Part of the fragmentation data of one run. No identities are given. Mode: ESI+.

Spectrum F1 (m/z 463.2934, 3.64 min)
mass/charge  INTENSITY
437.1897  36
368.3647  100
349.1722  26
311.3070  21

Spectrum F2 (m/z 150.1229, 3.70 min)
mass/charge  INTENSITY
150.1247  100
136.1007  2
135.0998  49
134.9397  3
134.0923  8
120.0726  6

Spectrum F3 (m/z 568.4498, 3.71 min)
mass/charge  INTENSITY
565.3685  6
394.3743  4
369.3611  31
368.3539  100
312.2981  6
311.2964  49
309.2112  5

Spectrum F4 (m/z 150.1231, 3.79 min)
mass/charge  INTENSITY
150.1252  100
136.0997  2
135.0995  39
134.0928  8
122.0883  2

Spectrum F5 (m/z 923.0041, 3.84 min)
mass/charge  INTENSITY
923.0123  100
791.0050  16
789.9825  69
678.9626  24
677.9724  45
657.9582  11
655.9661  11
565.9621  43
545.9445  17
453.9517  28
433.9412  15
431.9416  13
342.9348  10
341.9299  17
340.9132  9
321.9262  37
319.9334  21
299.9306  14

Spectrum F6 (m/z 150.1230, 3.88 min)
mass/charge  INTENSITY
150.1258  100
136.1028  4
135.1012  44
134.0934  11
120.0712  2

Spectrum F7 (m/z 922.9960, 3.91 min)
mass/charge  INTENSITY
790.9832  20
789.9867  92
678.9738  13
677.9709  100
675.9794  30
566.9636  23
565.9570  56
563.9696  25
545.9703  16
544.9526  18
543.9585  25
453.9489  25
433.9380  27
359.9447  21
341.9302  20
321.9286  21
299.9374  29
248.9274  18

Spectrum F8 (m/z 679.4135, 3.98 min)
mass/charge  INTENSITY
679.4155  100
677.3985  27
377.2484  3
299.1932  3
150.1216  4
135.1022  2

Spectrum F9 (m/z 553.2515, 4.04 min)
mass/charge  INTENSITY
553.2555  100
551.2938  5
421.8658  4
420.1751  4
419.1887  7
288.2074  4
287.1919  11

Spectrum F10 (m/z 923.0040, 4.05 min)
mass/charge  INTENSITY
923.0137  75
805.6184  12
790.9811  16
789.9885  87
677.9753  100
675.9933  11
657.9707  19
565.9612  31
563.9622  16
545.9649  29
453.9412  28
451.9594  10
433.9413  20
431.9577  9
413.9319  11
411.9233  9
341.9347  13
321.9363  32

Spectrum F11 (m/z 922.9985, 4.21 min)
mass/charge  INTENSITY
808.0305  15
804.3743  14
789.9916  100
677.9778  91
675.9982  16
657.9747  26
565.9626  29
545.9742  32
543.9500  21
453.9510  31
451.9474  25
434.9525  14
383.9372  16
339.9385  17
321.9335  27
319.9269  19
313.2152  23
307.8681  16

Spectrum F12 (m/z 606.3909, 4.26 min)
mass/charge  INTENSITY
606.3965  100
605.9652  3
605.3806  4
604.9022  3

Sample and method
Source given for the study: Multiple
MS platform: micrOTOF-Q II
Preparation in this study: Ethyl acetate extracts of isolate cultures; LC-MS on micrOTOF-Q II.
Sample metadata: strain: isolate 208; extract: ethyl acetate; treatment: root exudate added
